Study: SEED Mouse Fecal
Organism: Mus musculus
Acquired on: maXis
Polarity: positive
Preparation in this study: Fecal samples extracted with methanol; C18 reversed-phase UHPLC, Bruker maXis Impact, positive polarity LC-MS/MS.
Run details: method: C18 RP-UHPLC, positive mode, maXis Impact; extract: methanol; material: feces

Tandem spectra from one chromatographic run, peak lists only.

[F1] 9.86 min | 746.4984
{"ms2": [[746.4960, 1.000], [117.0904, 0.018], [175.1327, 0.017], [133.0851, 0.014], [115.0759, 0.011], [157.1215, 0.010], [447.2908, 0.010], [233.1743, 0.009], [737.4974, 0.008], [99.0810, 0.008], [505.3275, 0.007], [621.4136, 0.007], [389.2482, 0.007], [87.0449, 0.007]]}

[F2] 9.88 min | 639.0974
{"ms2": [[639.0911, 1.000], [635.6583, 0.028], [447.2883, 0.028], [175.1309, 0.026], [117.0896, 0.026], [389.2496, 0.020], [505.3318, 0.019], [635.9070, 0.016], [108.0852, 0.016], [157.1202, 0.015], [621.4139, 0.015], [87.0431, 0.014], [563.3732, 0.014], [233.1744, 0.013]]}

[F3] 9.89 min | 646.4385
{"ms2": [[447.2893, 1.000], [389.2483, 0.885], [117.0901, 0.809], [505.3284, 0.696], [417.2596, 0.660], [405.2449, 0.658], [446.2809, 0.657], [409.2629, 0.555], [475.3019, 0.536], [563.3714, 0.530], [388.2388, 0.507], [175.1315, 0.493], [463.2829, 0.478], [533.3425, 0.445]]}

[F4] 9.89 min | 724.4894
{"ms2": [[117.0900, 1.000], [447.2806, 0.636], [175.1304, 0.624], [505.3229, 0.561], [389.2395, 0.484], [115.0750, 0.430], [563.3583, 0.430], [133.0845, 0.409], [418.2519, 0.394], [621.4088, 0.379], [668.4388, 0.372], [99.0795, 0.368], [349.1808, 0.362], [476.2904, 0.360]]}

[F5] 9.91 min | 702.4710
{"ms2": [[702.4653, 1.000], [117.0901, 0.031], [175.1322, 0.029], [157.1209, 0.019], [115.0747, 0.018], [99.0803, 0.014], [87.0443, 0.014], [233.1730, 0.013], [389.2507, 0.012], [133.0854, 0.012], [447.2893, 0.011], [651.4261, 0.010], [505.3245, 0.010], [405.2416, 0.010]]}

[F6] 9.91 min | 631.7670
{"ms2": [[117.0898, 1.000], [447.2898, 0.927], [453.2884, 0.728], [419.2579, 0.695], [395.2476, 0.648], [389.2479, 0.643], [424.2688, 0.637], [482.3109, 0.624], [409.2635, 0.623], [175.1321, 0.593], [505.3304, 0.572], [438.2821, 0.551], [361.2170, 0.547], [380.2422, 0.489]]}

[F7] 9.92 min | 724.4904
{"ms2": [[117.0902, 1.000], [447.2811, 0.793], [505.3222, 0.747], [175.1319, 0.724], [389.2437, 0.662], [476.2912, 0.646], [563.3618, 0.624], [418.2512, 0.583], [621.4067, 0.566], [349.1803, 0.471], [679.4528, 0.410], [360.2090, 0.402], [721.4613, 0.382], [721.1284, 0.369]]}

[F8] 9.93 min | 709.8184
{"ms2": [[117.0910, 1.000], [175.1323, 0.937], [447.2924, 0.746], [425.2609, 0.724], [483.3023, 0.653], [389.2493, 0.630], [454.2827, 0.613], [133.0853, 0.588], [512.3232, 0.576], [115.0752, 0.560], [396.2402, 0.547], [233.1734, 0.535], [505.3327, 0.491], [99.0805, 0.491]]}

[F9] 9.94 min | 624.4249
{"ms2": [[622.0273, 1.000], [624.4188, 0.517], [540.0042, 0.124], [477.9891, 0.048], [558.0149, 0.045], [393.9687, 0.031], [475.9939, 0.025], [455.9882, 0.019], [413.9759, 0.016], [415.9714, 0.016], [331.9530, 0.016], [447.2930, 0.014], [541.0076, 0.013], [389.2497, 0.013]]}

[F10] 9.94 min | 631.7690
{"ms2": [[117.0910, 1.000], [447.2929, 0.864], [389.2519, 0.784], [453.2931, 0.778], [424.2705, 0.634], [482.3109, 0.564], [123.0409, 0.562], [438.2851, 0.559], [505.3352, 0.543], [467.3075, 0.523], [395.2485, 0.504], [419.2610, 0.486], [409.2652, 0.482], [477.3066, 0.470]]}

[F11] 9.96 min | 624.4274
{"ms2": [[622.0336, 1.000], [624.4253, 0.808], [540.0093, 0.120], [477.9924, 0.042], [558.0198, 0.037], [393.9738, 0.025], [475.9966, 0.024], [455.9908, 0.021], [415.9760, 0.016], [413.9808, 0.016], [541.0124, 0.014], [447.2961, 0.014], [331.9556, 0.014], [117.0916, 0.012]]}

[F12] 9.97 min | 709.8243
{"ms2": [[117.0912, 1.000], [175.1335, 0.940], [389.2547, 0.859], [447.2951, 0.851], [505.3376, 0.795], [454.2866, 0.779], [425.2634, 0.737], [483.3079, 0.728], [512.3267, 0.693], [679.4661, 0.681], [409.2691, 0.640], [541.3488, 0.632], [687.4681, 0.598], [396.2428, 0.593]]}

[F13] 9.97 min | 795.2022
{"ms2": [[795.2003, 1.000], [117.0916, 0.015], [157.1228, 0.014], [175.1334, 0.011], [99.0811, 0.010], [133.0866, 0.009], [780.5195, 0.008], [679.4628, 0.008], [115.0771, 0.008], [447.2928, 0.007], [177.1152, 0.007], [233.1770, 0.007], [621.4186, 0.006], [87.0453, 0.006]]}

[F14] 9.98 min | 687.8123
{"ms2": [[687.8087, 1.000], [117.0932, 0.021], [175.1368, 0.017], [447.3010, 0.017], [389.2571, 0.014], [679.4746, 0.012], [505.3442, 0.012], [563.3890, 0.011], [157.1246, 0.011], [233.1786, 0.011], [621.4273, 0.010], [115.0780, 0.010], [99.0824, 0.010], [133.0884, 0.009]]}

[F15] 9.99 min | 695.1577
{"ms2": [[447.3014, 1.000], [693.4625, 0.991], [461.2988, 0.904], [505.3455, 0.888], [490.3210, 0.870], [117.0933, 0.839], [432.2782, 0.822], [389.2589, 0.794], [175.1364, 0.765], [438.2947, 0.705], [403.2561, 0.676], [519.3442, 0.670], [409.2740, 0.634], [563.3867, 0.623]]}

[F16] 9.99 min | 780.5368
{"ms2": [[780.5355, 1.000], [117.0931, 0.016], [175.1361, 0.012], [133.0886, 0.010], [157.1251, 0.009], [99.0834, 0.008], [115.0776, 0.007], [233.1793, 0.007], [177.1168, 0.006], [89.0618, 0.006], [765.8600, 0.006], [765.5184, 0.006], [87.0457, 0.006], [505.3383, 0.006]]}

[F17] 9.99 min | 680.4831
{"ms2": [[117.0935, 1.000], [447.3010, 0.991], [175.1366, 0.908], [410.2648, 0.735], [389.2597, 0.706], [505.3447, 0.689], [439.2871, 0.666], [497.3282, 0.636], [468.3078, 0.585], [409.2728, 0.576], [526.3499, 0.544], [621.4324, 0.536], [157.1243, 0.510], [563.3873, 0.462]]}

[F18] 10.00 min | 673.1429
{"ms2": [[671.4488, 1.000], [117.0934, 0.289], [175.1360, 0.240], [447.3019, 0.204], [389.2594, 0.164], [157.1252, 0.156], [108.0878, 0.150], [563.3870, 0.150], [505.3454, 0.149], [115.0777, 0.129], [99.0825, 0.127], [621.4279, 0.119], [87.0464, 0.118], [233.1798, 0.113]]}

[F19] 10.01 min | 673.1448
{"ms2": [[673.1399, 1.000], [671.4571, 0.072], [117.0945, 0.030], [175.1373, 0.024], [447.3071, 0.022], [389.2625, 0.022], [505.3496, 0.018], [563.3925, 0.016], [115.0784, 0.015], [87.0471, 0.015], [108.0894, 0.014], [157.1259, 0.013], [233.1818, 0.013], [621.4337, 0.012]]}

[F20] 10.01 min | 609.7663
{"ms2": [[609.7643, 1.000], [447.3053, 0.026], [389.2624, 0.021], [505.3497, 0.018], [563.3951, 0.016], [117.0948, 0.014], [175.1382, 0.012], [438.2994, 0.012], [409.2796, 0.011], [496.3451, 0.010], [331.2212, 0.009], [313.2085, 0.009], [467.3243, 0.008], [380.2579, 0.007]]}

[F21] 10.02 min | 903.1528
{"ms2": [[903.1518, 1.000], [901.6411, 0.034], [679.4811, 0.016], [737.5257, 0.014], [563.3954, 0.014], [621.4364, 0.013], [505.3496, 0.013], [117.0945, 0.012], [795.5700, 0.012], [447.3061, 0.011], [175.1382, 0.010], [389.2629, 0.010], [853.6107, 0.008], [843.9180, 0.007]]}

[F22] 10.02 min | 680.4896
{"ms2": [[447.3059, 1.000], [117.0948, 0.965], [468.3124, 0.832], [389.2639, 0.780], [409.2810, 0.754], [439.2919, 0.708], [497.3351, 0.693], [505.3509, 0.663], [175.1380, 0.660], [391.2426, 0.632], [410.2703, 0.602], [381.2482, 0.594], [526.3560, 0.593], [438.2994, 0.542]]}

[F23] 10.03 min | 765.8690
{"ms2": [[765.8669, 1.000], [117.0949, 0.017], [175.1384, 0.014], [99.0829, 0.009], [763.5208, 0.009], [133.0904, 0.007], [157.1266, 0.007], [763.2645, 0.007], [115.0785, 0.007], [447.3025, 0.006], [621.4324, 0.006], [177.1180, 0.006], [763.0132, 0.006], [737.5253, 0.006]]}

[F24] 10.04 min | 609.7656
{"ms2": [[609.7645, 1.000], [447.3076, 0.021], [389.2633, 0.021], [563.3936, 0.018], [505.3504, 0.016], [117.0946, 0.013], [438.3014, 0.010], [409.2807, 0.010], [467.3219, 0.009], [380.2589, 0.008], [313.2073, 0.007], [506.3595, 0.007], [175.1383, 0.007], [409.7790, 0.007]]}

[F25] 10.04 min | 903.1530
{"ms2": [[903.1532, 1.000], [901.6453, 0.024], [621.4385, 0.016], [679.4810, 0.014], [843.9186, 0.014], [737.5256, 0.014], [505.3509, 0.013], [563.3953, 0.012], [447.3075, 0.011], [389.2641, 0.011], [175.1380, 0.011], [795.5668, 0.010], [844.2549, 0.010], [117.0949, 0.010]]}

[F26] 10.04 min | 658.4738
{"ms2": [[658.4654, 1.000], [117.0945, 0.037], [175.1389, 0.030], [447.3071, 0.025], [389.2631, 0.023], [563.3940, 0.019], [505.3496, 0.018], [656.6943, 0.018], [115.0785, 0.018], [108.0893, 0.017], [656.4425, 0.015], [87.0472, 0.015], [621.4382, 0.015], [157.1272, 0.014]]}

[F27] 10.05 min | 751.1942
{"ms2": [[751.1928, 1.000], [117.0947, 0.018], [175.1390, 0.013], [99.0832, 0.009], [133.0903, 0.009], [447.3040, 0.009], [115.0789, 0.009], [157.1269, 0.007], [87.0473, 0.007], [505.3458, 0.006], [679.4783, 0.006], [563.3854, 0.006], [439.2911, 0.005], [177.1180, 0.005]]}

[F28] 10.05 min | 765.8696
{"ms2": [[765.8685, 1.000], [117.0947, 0.017], [175.1384, 0.014], [505.3480, 0.011], [99.0838, 0.011], [679.4816, 0.011], [133.0903, 0.010], [563.3889, 0.009], [737.5231, 0.009], [447.2977, 0.008], [621.4355, 0.008], [115.0786, 0.008], [389.2602, 0.008], [157.1274, 0.007]]}

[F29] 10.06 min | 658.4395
{"ms2": [[658.4354, 1.000], [117.0895, 0.021], [447.2885, 0.019], [389.2458, 0.018], [175.1309, 0.018], [563.3712, 0.015], [621.4131, 0.015], [505.3278, 0.014], [656.6628, 0.012], [157.1211, 0.012], [108.0846, 0.011], [99.0791, 0.011], [87.0434, 0.010], [115.0740, 0.010]]}

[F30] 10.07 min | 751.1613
{"ms2": [[751.1595, 1.000], [117.0897, 0.016], [175.1309, 0.014], [621.4053, 0.010], [233.1724, 0.009], [133.0839, 0.009], [563.3642, 0.009], [505.3174, 0.009], [737.4904, 0.008], [157.1192, 0.008], [99.0797, 0.007], [115.0735, 0.007], [389.2391, 0.007], [447.2828, 0.007]]}

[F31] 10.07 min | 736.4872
{"ms2": [[736.4841, 1.000], [117.0897, 0.019], [175.1305, 0.014], [115.0740, 0.013], [157.1197, 0.013], [133.0838, 0.010], [233.1713, 0.008], [87.0432, 0.008], [389.2462, 0.007], [447.2868, 0.007], [621.4097, 0.007], [681.4260, 0.006], [505.3274, 0.006], [709.4589, 0.006]]}

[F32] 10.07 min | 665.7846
{"ms2": [[447.2857, 1.000], [389.2470, 0.860], [117.0895, 0.782], [446.2799, 0.716], [388.2410, 0.713], [417.2596, 0.698], [409.2627, 0.661], [175.1310, 0.643], [563.3711, 0.600], [405.2413, 0.562], [475.2991, 0.562], [438.2798, 0.562], [505.3268, 0.559], [504.3221, 0.535]]}

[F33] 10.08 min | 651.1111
{"ms2": [[649.4141, 1.000], [424.2661, 0.415], [389.2453, 0.380], [395.2474, 0.375], [447.2880, 0.349], [453.2861, 0.331], [419.2567, 0.315], [117.0896, 0.313], [409.2625, 0.311], [438.2825, 0.309], [482.3084, 0.305], [175.1300, 0.294], [477.2994, 0.263], [511.3292, 0.239]]}

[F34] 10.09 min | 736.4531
{"ms2": [[736.4508, 1.000], [117.0841, 0.016], [175.1232, 0.012], [115.0692, 0.009], [157.1125, 0.009], [99.0749, 0.009], [133.0781, 0.008], [447.2673, 0.008], [87.0397, 0.007], [389.2288, 0.007], [679.4221, 0.007], [621.3816, 0.007], [505.3065, 0.007], [233.1610, 0.006]]}

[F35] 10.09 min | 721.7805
{"ms2": [[721.7762, 1.000], [719.1745, 0.089], [719.4279, 0.082], [718.9248, 0.056], [719.6751, 0.044], [117.0841, 0.023], [175.1225, 0.021], [157.1129, 0.018], [719.9268, 0.018], [108.0795, 0.013], [115.0684, 0.012], [233.1624, 0.011], [87.0399, 0.010], [99.0750, 0.009]]}

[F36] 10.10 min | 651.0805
{"ms2": [[649.3866, 1.000], [453.2660, 0.484], [447.2667, 0.463], [117.0843, 0.350], [482.2853, 0.339], [389.2287, 0.315], [419.2386, 0.312], [424.2473, 0.310], [438.2625, 0.303], [395.2300, 0.299], [511.3058, 0.297], [409.2439, 0.281], [477.2746, 0.262], [175.1229, 0.260]]}

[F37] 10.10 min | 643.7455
{"ms2": [[117.0844, 1.000], [447.2680, 0.782], [389.2262, 0.655], [175.1227, 0.652], [108.0804, 0.577], [505.3047, 0.545], [621.3827, 0.525], [157.1131, 0.466], [99.0750, 0.444], [233.1625, 0.405], [115.0678, 0.389], [87.0395, 0.363], [563.3458, 0.360], [419.2388, 0.344]]}

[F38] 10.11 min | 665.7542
{"ms2": [[447.2664, 1.000], [505.3055, 0.821], [117.0835, 0.802], [388.2198, 0.678], [389.2294, 0.613], [175.1224, 0.601], [446.2592, 0.590], [409.2453, 0.573], [663.3947, 0.490], [417.2419, 0.467], [643.7346, 0.458], [467.2797, 0.438], [123.0344, 0.429], [621.3760, 0.409]]}

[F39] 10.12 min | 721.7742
{"ms2": [[721.7720, 1.000], [719.1707, 0.038], [719.4221, 0.031], [718.9205, 0.024], [719.6695, 0.023], [175.1213, 0.017], [117.0835, 0.016], [447.2642, 0.011], [679.4129, 0.010], [157.1121, 0.009], [99.0748, 0.009], [505.3030, 0.009], [719.9235, 0.009], [133.0771, 0.009]]}

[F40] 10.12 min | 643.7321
{"ms2": [[643.7275, 1.000], [117.0839, 0.022], [447.2656, 0.021], [505.3025, 0.016], [175.1214, 0.016], [389.2272, 0.016], [563.3406, 0.015], [621.3796, 0.013], [438.2604, 0.013], [108.0790, 0.012], [157.1111, 0.011], [99.0747, 0.011], [233.1599, 0.009], [431.2527, 0.009]]}

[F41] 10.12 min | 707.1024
{"ms2": [[707.0969, 1.000], [117.0834, 0.033], [175.1212, 0.027], [87.0383, 0.018], [115.0686, 0.017], [233.1596, 0.015], [157.1126, 0.015], [108.0788, 0.015], [447.2657, 0.013], [505.3027, 0.013], [389.2270, 0.013], [99.0741, 0.013], [453.2601, 0.011], [621.3753, 0.011]]}

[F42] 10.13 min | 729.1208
{"ms2": [[117.0834, 1.000], [175.1214, 0.831], [447.2630, 0.794], [389.2259, 0.778], [483.2736, 0.729], [454.2543, 0.721], [425.2336, 0.664], [505.3024, 0.616], [409.2420, 0.553], [512.2916, 0.551], [367.1960, 0.546], [363.1761, 0.532], [438.2596, 0.514], [621.3781, 0.506]]}

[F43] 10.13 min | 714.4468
{"ms2": [[117.0835, 1.000], [175.1218, 0.674], [432.2439, 0.583], [447.2649, 0.552], [490.2782, 0.542], [461.2605, 0.523], [389.2259, 0.508], [403.2228, 0.470], [99.0738, 0.435], [233.1603, 0.434], [133.0780, 0.433], [438.2577, 0.419], [548.3187, 0.412], [409.2400, 0.410]]}

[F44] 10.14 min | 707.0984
{"ms2": [[707.0942, 1.000], [117.0831, 0.019], [175.1213, 0.017], [447.2617, 0.012], [115.0678, 0.012], [99.0744, 0.011], [157.1113, 0.011], [389.2247, 0.011], [87.0387, 0.010], [505.3013, 0.010], [563.3401, 0.010], [679.4156, 0.009], [621.3779, 0.009], [108.0785, 0.009]]}

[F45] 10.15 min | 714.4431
{"ms2": [[117.0830, 1.000], [461.2590, 0.813], [490.2779, 0.777], [432.2406, 0.751], [175.1211, 0.736], [447.2626, 0.716], [389.2234, 0.664], [409.2389, 0.638], [403.2218, 0.633], [519.2978, 0.600], [505.3012, 0.531], [679.4167, 0.530], [438.2575, 0.484], [548.3150, 0.479]]}

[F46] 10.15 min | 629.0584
{"ms2": [[629.0510, 1.000], [627.3680, 0.067], [447.2616, 0.035], [389.2249, 0.032], [117.0835, 0.032], [505.2989, 0.029], [175.1208, 0.027], [621.3798, 0.023], [108.0789, 0.020], [563.3401, 0.017], [115.0674, 0.016], [87.0383, 0.014], [137.0973, 0.013], [371.2179, 0.013]]}

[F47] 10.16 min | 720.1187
{"ms2": [[716.7599, 1.000], [716.4261, 0.833], [717.0945, 0.628], [717.4281, 0.247], [117.0831, 0.194], [447.2622, 0.194], [175.1207, 0.167], [679.4193, 0.153], [563.3396, 0.142], [389.2246, 0.138], [505.3003, 0.124], [717.7634, 0.111], [233.1586, 0.108], [621.3762, 0.106]]}

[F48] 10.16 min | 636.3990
{"ms2": [[447.2637, 1.000], [389.2249, 0.901], [433.2489, 0.880], [460.2700, 0.874], [117.0834, 0.865], [431.2517, 0.851], [438.2565, 0.845], [409.2395, 0.844], [402.2309, 0.760], [373.2137, 0.721], [375.2121, 0.706], [489.2903, 0.678], [467.2761, 0.650], [505.3002, 0.645]]}

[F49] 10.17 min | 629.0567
{"ms2": [[629.0535, 1.000], [627.3700, 0.046], [447.2639, 0.029], [389.2265, 0.028], [621.3790, 0.022], [505.3023, 0.022], [117.0838, 0.021], [563.3423, 0.021], [438.2587, 0.018], [175.1218, 0.016], [108.0788, 0.012], [380.2224, 0.012], [409.2397, 0.012], [467.2790, 0.011]]}

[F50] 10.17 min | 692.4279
{"ms2": [[692.4225, 1.000], [117.0836, 0.034], [175.1212, 0.025], [389.2271, 0.018], [447.2648, 0.016], [505.3036, 0.015], [87.0392, 0.015], [115.0681, 0.014], [563.3388, 0.014], [679.4154, 0.013], [233.1603, 0.013], [108.0787, 0.013], [157.1119, 0.011], [621.3798, 0.011]]}

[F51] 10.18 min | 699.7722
{"ms2": [[697.1584, 1.000], [697.4097, 0.945], [696.9082, 0.686], [697.6602, 0.519], [447.2647, 0.367], [117.0834, 0.361], [439.2507, 0.333], [410.2312, 0.301], [468.2716, 0.290], [497.2882, 0.279], [526.3053, 0.272], [389.2263, 0.272], [175.1215, 0.272], [381.2116, 0.244]]}

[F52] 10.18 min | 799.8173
{"ms2": [[799.8159, 1.000], [117.0837, 0.011], [133.0771, 0.010], [175.1220, 0.009], [233.1600, 0.009], [115.0676, 0.008], [177.1016, 0.008], [99.0755, 0.007], [157.1122, 0.007], [737.4539, 0.005], [505.2940, 0.005]]}

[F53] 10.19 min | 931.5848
{"ms2": [[931.5844, 1.000], [621.3794, 0.017], [679.4167, 0.017], [505.3015, 0.015], [737.4540, 0.015], [563.3416, 0.013], [795.4954, 0.012], [117.0838, 0.012], [877.8572, 0.012], [853.5312, 0.012], [389.2267, 0.011], [447.2646, 0.011], [175.1216, 0.010], [878.1934, 0.009]]}

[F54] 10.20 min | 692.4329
{"ms2": [[692.4301, 1.000], [117.0847, 0.018], [447.2686, 0.016], [505.3075, 0.016], [175.1235, 0.015], [389.2292, 0.013], [679.4258, 0.011], [621.3856, 0.011], [563.3447, 0.011], [233.1621, 0.010], [475.2811, 0.010], [157.1136, 0.010], [115.0694, 0.009], [438.2644, 0.009]]}

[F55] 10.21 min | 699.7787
{"ms2": [[697.4189, 1.000], [697.1674, 0.904], [117.0847, 0.745], [439.2551, 0.718], [696.9150, 0.643], [447.2707, 0.625], [526.3121, 0.605], [468.2733, 0.573], [410.2353, 0.553], [389.2306, 0.547], [175.1229, 0.532], [505.3094, 0.530], [409.2455, 0.500], [497.2949, 0.479]]}

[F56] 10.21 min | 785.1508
{"ms2": [[785.1497, 1.000], [117.0852, 0.011], [175.1236, 0.010], [99.0749, 0.010], [115.0700, 0.009], [133.0786, 0.008], [233.1617, 0.007], [770.4721, 0.006], [157.1149, 0.006], [447.2613, 0.006], [389.2259, 0.006], [679.4185, 0.005], [781.4765, 0.005], [621.3820, 0.005]]}

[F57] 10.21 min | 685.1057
{"ms2": [[446.2615, 1.000], [475.2807, 0.996], [117.0844, 0.950], [447.2692, 0.920], [175.1231, 0.818], [417.2425, 0.795], [389.2302, 0.780], [438.2633, 0.763], [388.2219, 0.754], [405.2244, 0.652], [409.2452, 0.616], [380.2245, 0.601], [504.3016, 0.581], [533.3206, 0.573]]}

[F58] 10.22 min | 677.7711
{"ms2": [[677.7656, 1.000], [675.1649, 0.141], [675.4149, 0.120], [674.9141, 0.091], [675.6655, 0.063], [117.0861, 0.029], [675.9167, 0.027], [447.2768, 0.026], [175.1263, 0.025], [389.2370, 0.022], [505.3156, 0.017], [87.0412, 0.016], [621.3948, 0.016], [157.1163, 0.015]]}

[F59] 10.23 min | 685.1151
{"ms2": [[475.2885, 1.000], [417.2478, 0.961], [447.2733, 0.941], [117.0864, 0.881], [446.2679, 0.847], [389.2365, 0.815], [409.2504, 0.788], [175.1261, 0.755], [505.3146, 0.723], [504.3063, 0.688], [438.2712, 0.685], [533.3287, 0.673], [388.2289, 0.651], [380.2311, 0.645]]}

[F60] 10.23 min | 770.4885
{"ms2": [[770.4864, 1.000], [117.0861, 0.013], [99.0774, 0.009], [175.1261, 0.009], [767.4745, 0.009], [115.0711, 0.008], [766.9698, 0.007], [767.2194, 0.007], [157.1168, 0.007], [133.0805, 0.007], [766.7197, 0.006], [233.1657, 0.006], [468.2804, 0.006], [87.0409, 0.006]]}

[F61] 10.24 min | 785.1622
{"ms2": [[785.1618, 1.000], [117.0867, 0.014], [175.1261, 0.009], [447.2712, 0.008], [157.1158, 0.008], [737.4712, 0.008], [621.3919, 0.007], [505.3051, 0.007], [563.3476, 0.007], [233.1665, 0.007], [679.4320, 0.007], [556.3291, 0.007], [115.0707, 0.006], [411.2328, 0.006]]}

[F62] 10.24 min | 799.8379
{"ms2": [[799.8366, 1.000], [741.1337, 0.013], [175.1258, 0.013], [117.0868, 0.013], [795.5113, 0.012], [447.2748, 0.012], [737.4774, 0.012], [563.3550, 0.012], [755.8144, 0.011], [740.8043, 0.010], [756.1450, 0.010], [491.2837, 0.009], [433.2457, 0.009], [505.3114, 0.009]]}

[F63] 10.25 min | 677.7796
{"ms2": [[677.7768, 1.000], [675.1766, 0.046], [675.4247, 0.044], [674.9239, 0.029], [675.6773, 0.024], [117.0886, 0.018], [447.2834, 0.016], [675.9265, 0.014], [389.2432, 0.013], [175.1292, 0.012], [505.3242, 0.011], [621.4049, 0.011], [563.3648, 0.010], [651.4174, 0.009]]}

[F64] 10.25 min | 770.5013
{"ms2": [[770.4992, 1.000], [117.0889, 0.015], [175.1288, 0.009], [563.3561, 0.009], [447.2796, 0.009], [505.3167, 0.009], [157.1183, 0.007], [133.0836, 0.007], [737.4877, 0.007], [534.3245, 0.007], [755.4785, 0.007], [99.0778, 0.007], [679.4445, 0.006], [621.3940, 0.006]]}

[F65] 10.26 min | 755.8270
{"ms2": [[755.8244, 1.000], [117.0884, 0.012], [175.1289, 0.009], [157.1186, 0.008], [115.0729, 0.008], [133.0826, 0.007], [99.0786, 0.007], [505.3213, 0.006], [439.2650, 0.006], [389.2440, 0.005], [447.2813, 0.005], [504.3132, 0.005], [233.1710, 0.005], [87.0429, 0.005]]}

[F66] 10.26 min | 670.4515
{"ms2": [[453.2826, 1.000], [482.3028, 0.920], [389.2427, 0.912], [447.2828, 0.898], [424.2624, 0.883], [409.2572, 0.842], [395.2427, 0.841], [117.0886, 0.775], [438.2775, 0.758], [175.1287, 0.668], [419.2524, 0.625], [511.3228, 0.598], [366.2208, 0.576], [467.2974, 0.574]]}

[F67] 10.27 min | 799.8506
{"ms2": [[799.8493, 1.000], [741.1494, 0.043], [740.8157, 0.037], [741.4833, 0.032], [755.8248, 0.021], [755.4901, 0.020], [756.1570, 0.018], [770.1655, 0.016], [737.4836, 0.015], [741.8144, 0.014], [770.5004, 0.013], [447.2828, 0.013], [175.1289, 0.012], [117.0890, 0.012]]}

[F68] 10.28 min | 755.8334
{"ms2": [[755.8317, 1.000], [117.0899, 0.017], [175.1310, 0.009], [621.4091, 0.008], [447.2875, 0.007], [99.0798, 0.007], [115.0736, 0.007], [679.4517, 0.007], [157.1214, 0.006], [505.3272, 0.006], [563.3696, 0.006], [737.4957, 0.006], [233.1726, 0.005], [468.2964, 0.005]]}

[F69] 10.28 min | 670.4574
{"ms2": [[424.2664, 1.000], [389.2472, 0.986], [453.2878, 0.909], [409.2609, 0.863], [447.2872, 0.809], [438.2823, 0.797], [419.2560, 0.785], [395.2466, 0.758], [117.0894, 0.735], [482.3078, 0.734], [505.3298, 0.646], [467.3050, 0.640], [511.3294, 0.626], [380.2407, 0.600]]}

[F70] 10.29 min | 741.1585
{"ms2": [[741.1567, 1.000], [117.0894, 0.017], [99.0796, 0.010], [175.1298, 0.010], [115.0740, 0.009], [133.0844, 0.008], [87.0425, 0.007], [157.1194, 0.007], [505.3298, 0.007], [233.1725, 0.006], [504.3213, 0.006], [621.4094, 0.006], [447.2906, 0.006], [519.3223, 0.006]]}

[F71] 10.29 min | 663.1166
{"ms2": [[663.1087, 1.000], [117.0897, 0.025], [389.2455, 0.021], [447.2895, 0.021], [505.3295, 0.019], [175.1308, 0.018], [108.0844, 0.018], [115.0746, 0.015], [621.4119, 0.013], [460.2952, 0.012], [563.3681, 0.012], [489.3127, 0.012], [157.1209, 0.011], [433.2695, 0.011]]}

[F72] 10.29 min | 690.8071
{"ms2": [[687.4490, 1.000], [687.7858, 0.633], [687.1160, 0.615], [688.1196, 0.238], [447.2875, 0.184], [446.2814, 0.177], [563.3685, 0.150], [123.0398, 0.141], [505.3297, 0.140], [389.2461, 0.133], [688.4496, 0.126], [679.4503, 0.117], [117.0897, 0.117], [621.4129, 0.112]]}

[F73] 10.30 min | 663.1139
{"ms2": [[663.1106, 1.000], [175.1318, 0.018], [447.2880, 0.017], [117.0898, 0.017], [389.2470, 0.015], [621.4111, 0.014], [505.3304, 0.013], [563.3754, 0.012], [409.2647, 0.011], [433.2751, 0.011], [431.2763, 0.010], [607.3959, 0.010], [489.3154, 0.010], [233.1735, 0.009]]}

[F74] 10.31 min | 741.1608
{"ms2": [[741.1590, 1.000], [117.0904, 0.013], [175.1308, 0.011], [737.4973, 0.008], [115.0746, 0.008], [447.2884, 0.007], [389.2471, 0.007], [563.3702, 0.007], [99.0798, 0.007], [621.4125, 0.007], [157.1207, 0.006], [505.3315, 0.006], [461.2874, 0.005], [679.4529, 0.005]]}

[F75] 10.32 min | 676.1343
{"ms2": [[389.2482, 1.000], [117.0895, 0.877], [447.2880, 0.849], [409.2633, 0.732], [621.4177, 0.721], [424.2677, 0.706], [438.2817, 0.678], [505.3315, 0.650], [563.3742, 0.634], [511.3302, 0.609], [313.1969, 0.551], [175.1308, 0.543], [482.3081, 0.540], [651.4254, 0.492]]}

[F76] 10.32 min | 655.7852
{"ms2": [[653.4231, 1.000], [653.1728, 0.977], [652.9206, 0.788], [653.6740, 0.479], [402.2559, 0.313], [447.2888, 0.305], [489.3166, 0.302], [460.2964, 0.284], [117.0899, 0.281], [433.2735, 0.271], [409.2645, 0.267], [431.2756, 0.261], [438.2833, 0.253], [467.3058, 0.253]]}

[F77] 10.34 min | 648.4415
{"ms2": [[648.4370, 1.000], [447.2910, 0.027], [389.2494, 0.024], [117.0903, 0.023], [175.1324, 0.021], [505.3319, 0.020], [621.4139, 0.019], [563.3737, 0.018], [438.2842, 0.016], [409.2658, 0.016], [467.3057, 0.014], [233.1733, 0.012], [157.1209, 0.011], [108.0860, 0.011]]}

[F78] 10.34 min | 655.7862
{"ms2": [[653.4249, 1.000], [653.1735, 0.998], [652.9212, 0.749], [653.6736, 0.526], [431.2768, 0.455], [460.2979, 0.409], [409.2639, 0.406], [447.2892, 0.395], [438.2861, 0.376], [433.2747, 0.358], [389.2484, 0.344], [117.0906, 0.343], [489.3186, 0.286], [402.2564, 0.286]]}

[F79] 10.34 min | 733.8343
{"ms2": [[461.2882, 1.000], [117.0906, 0.977], [519.3297, 0.970], [432.2663, 0.964], [490.3082, 0.951], [175.1319, 0.934], [403.2460, 0.921], [447.2898, 0.800], [548.3500, 0.787], [409.2643, 0.783], [389.2508, 0.736], [380.2438, 0.686], [438.2854, 0.642], [133.0844, 0.634]]}

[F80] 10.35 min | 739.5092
{"ms2": [[735.8174, 1.000], [736.1515, 0.902], [736.4863, 0.708], [736.8196, 0.254], [117.0907, 0.217], [737.4941, 0.215], [490.3093, 0.187], [505.3326, 0.182], [175.1316, 0.174], [447.2910, 0.168], [621.4174, 0.164], [389.2487, 0.141], [679.4573, 0.138], [438.2847, 0.137]]}

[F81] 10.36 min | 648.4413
{"ms2": [[648.4384, 1.000], [447.2900, 0.023], [621.4180, 0.018], [389.2496, 0.018], [505.3335, 0.018], [117.0908, 0.017], [563.3714, 0.014], [409.2662, 0.014], [438.2865, 0.014], [175.1320, 0.012], [467.3089, 0.011], [380.2459, 0.010], [496.3266, 0.010], [233.1729, 0.008]]}

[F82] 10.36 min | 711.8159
{"ms2": [[711.8119, 1.000], [117.0910, 0.021], [175.1324, 0.020], [233.1742, 0.014], [115.0748, 0.013], [505.3352, 0.012], [447.2905, 0.012], [389.2507, 0.011], [108.0855, 0.011], [563.3743, 0.010], [157.1221, 0.010], [446.2837, 0.010], [679.4587, 0.009], [621.4167, 0.009]]}

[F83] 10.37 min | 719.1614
{"ms2": [[468.2977, 1.000], [117.0905, 0.958], [663.1118, 0.902], [662.7811, 0.892], [439.2772, 0.831], [497.3190, 0.828], [438.2869, 0.790], [447.2906, 0.762], [175.1324, 0.756], [467.3060, 0.747], [410.2569, 0.717], [389.2486, 0.695], [526.3400, 0.690], [663.4484, 0.646]]}

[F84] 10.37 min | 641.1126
{"ms2": [[438.2865, 1.000], [409.2653, 0.969], [447.2916, 0.954], [467.3061, 0.953], [389.2504, 0.814], [496.3294, 0.737], [117.0908, 0.669], [380.2449, 0.632], [505.3336, 0.572], [438.7884, 0.505], [563.3739, 0.434], [409.7681, 0.428], [467.8102, 0.425], [621.4171, 0.405]]}

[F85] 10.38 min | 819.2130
{"ms2": [[819.2113, 1.000], [175.1320, 0.012], [117.0905, 0.012], [99.0805, 0.008], [133.0852, 0.007], [157.1211, 0.007], [804.2005, 0.006], [563.3685, 0.006], [804.5419, 0.006], [453.2915, 0.005]]}

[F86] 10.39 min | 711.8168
{"ms2": [[711.8148, 1.000], [117.0915, 0.015], [175.1326, 0.013], [447.2936, 0.012], [505.3330, 0.011], [446.2847, 0.010], [679.4619, 0.010], [563.3757, 0.009], [389.2509, 0.008], [621.4197, 0.008], [504.3249, 0.007], [417.2626, 0.007], [157.1216, 0.007], [475.3056, 0.006]]}

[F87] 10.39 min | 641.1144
{"ms2": [[447.2933, 1.000], [409.2669, 0.976], [438.2871, 0.939], [467.3090, 0.934], [389.2516, 0.803], [496.3297, 0.692], [380.2471, 0.653], [505.3354, 0.629], [117.0909, 0.481], [467.8091, 0.481], [525.3488, 0.442], [438.7891, 0.434], [563.3781, 0.408], [175.1325, 0.393]]}

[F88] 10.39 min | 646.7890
{"ms2": [[447.2942, 1.000], [389.2516, 0.711], [621.4191, 0.703], [505.3353, 0.680], [563.3771, 0.641], [467.3092, 0.571], [438.2894, 0.565], [380.2462, 0.561], [409.2678, 0.555], [496.3300, 0.396], [117.0908, 0.388], [175.1335, 0.385], [438.7903, 0.326], [313.1981, 0.321]]}

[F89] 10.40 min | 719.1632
{"ms2": [[410.2568, 1.000], [439.2791, 0.982], [468.3002, 0.948], [497.3197, 0.941], [117.0910, 0.880], [447.2932, 0.878], [389.2508, 0.833], [409.2673, 0.816], [438.2873, 0.781], [467.3074, 0.672], [175.1326, 0.652], [381.2365, 0.618], [526.3406, 0.603], [555.3586, 0.597]]}

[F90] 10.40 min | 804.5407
{"ms2": [[804.5391, 1.000], [117.0909, 0.011], [175.1330, 0.009], [99.0812, 0.007], [133.0863, 0.007], [115.0749, 0.006], [157.1223, 0.005], [233.1737, 0.005]]}

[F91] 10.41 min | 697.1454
{"ms2": [[697.1412, 1.000], [117.0914, 0.022], [175.1334, 0.020], [447.2946, 0.018], [505.3351, 0.016], [389.2530, 0.015], [157.1227, 0.012], [115.0752, 0.012], [99.0806, 0.012], [621.4199, 0.012], [679.4625, 0.012], [108.0864, 0.011], [233.1762, 0.011], [453.2948, 0.011]]}
